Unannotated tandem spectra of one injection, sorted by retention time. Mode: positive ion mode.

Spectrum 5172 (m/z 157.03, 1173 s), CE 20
{"moz": [98.98],
 "intensity": [1.00]}

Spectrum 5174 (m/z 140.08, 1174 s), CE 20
{"moz": [83.03],
 "intensity": [1.00]}

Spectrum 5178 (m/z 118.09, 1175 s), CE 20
{"moz": [118.09],
 "intensity": [1.00]}

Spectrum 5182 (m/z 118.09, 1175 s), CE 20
{"moz": [118.09],
 "intensity": [1.00]}

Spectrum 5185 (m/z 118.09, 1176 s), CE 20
{"moz": [118.09],
 "intensity": [1.00]}

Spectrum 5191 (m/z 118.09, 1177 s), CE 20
{"moz": [118.09],
 "intensity": [1.00]}

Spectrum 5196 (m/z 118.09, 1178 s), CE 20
{"moz": [118.09],
 "intensity": [1.00]}

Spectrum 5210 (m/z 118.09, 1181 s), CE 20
{"moz": [118.09],
 "intensity": [1.00]}

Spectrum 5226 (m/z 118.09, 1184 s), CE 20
{"moz": [118.09],
 "intensity": [1.00]}

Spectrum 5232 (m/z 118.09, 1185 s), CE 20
{"moz": [118.09],
 "intensity": [1.00]}

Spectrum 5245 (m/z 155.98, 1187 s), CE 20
{"moz": [98.98],
 "intensity": [1.00]}

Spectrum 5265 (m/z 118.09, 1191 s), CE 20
{"moz": [118.09],
 "intensity": [1.00]}

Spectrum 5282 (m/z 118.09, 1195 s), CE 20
{"moz": [118.09],
 "intensity": [1.00]}

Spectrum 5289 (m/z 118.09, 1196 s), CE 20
{"moz": [118.09],
 "intensity": [1.00]}

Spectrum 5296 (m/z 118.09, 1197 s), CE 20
{"moz": [118.09],
 "intensity": [1.00]}

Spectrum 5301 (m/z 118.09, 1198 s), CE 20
{"moz": [118.09],
 "intensity": [1.00]}

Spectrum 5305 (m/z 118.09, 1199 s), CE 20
{"moz": [118.09],
 "intensity": [1.00]}

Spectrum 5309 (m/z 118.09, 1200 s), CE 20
{"moz": [118.09],
 "intensity": [1.00]}

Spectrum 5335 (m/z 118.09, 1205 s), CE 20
{"moz": [118.09],
 "intensity": [1.00]}

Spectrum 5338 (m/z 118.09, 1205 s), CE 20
{"moz": [118.09],
 "intensity": [1.00]}

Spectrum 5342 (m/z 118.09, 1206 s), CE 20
{"moz": [118.09],
 "intensity": [1.00]}

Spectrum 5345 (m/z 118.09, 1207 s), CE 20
{"moz": [118.09],
 "intensity": [1.00]}

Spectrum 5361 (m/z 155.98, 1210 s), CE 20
{"moz": [98.98],
 "intensity": [1.00]}

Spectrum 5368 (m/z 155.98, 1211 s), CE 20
{"moz": [98.98],
 "intensity": [1.00]}

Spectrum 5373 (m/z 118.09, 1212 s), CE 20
{"moz": [118.09],
 "intensity": [1.00]}

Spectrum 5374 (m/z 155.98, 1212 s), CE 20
{"moz": [98.98],
 "intensity": [1.00]}

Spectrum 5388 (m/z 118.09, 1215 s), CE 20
{"moz": [118.09],
 "intensity": [1.00]}

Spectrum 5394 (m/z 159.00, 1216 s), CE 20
{"moz": [98.98],
 "intensity": [1.00]}

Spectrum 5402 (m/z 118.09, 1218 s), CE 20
{"moz": [118.09],
 "intensity": [1.00]}

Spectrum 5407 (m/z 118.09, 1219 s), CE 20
{"moz": [118.09],
 "intensity": [1.00]}

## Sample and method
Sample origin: Homo sapiens
MS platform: Bruker Impact II QqTOF
Clinical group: compensated NAFLD-related cirrhosis
Material: serum
Method: HILIC; SeQuant ZIC-pHILIC Column; Bruker Impact II QqTOF
Run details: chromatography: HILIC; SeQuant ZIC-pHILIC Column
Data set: Cirrhosis-related metabolomics study
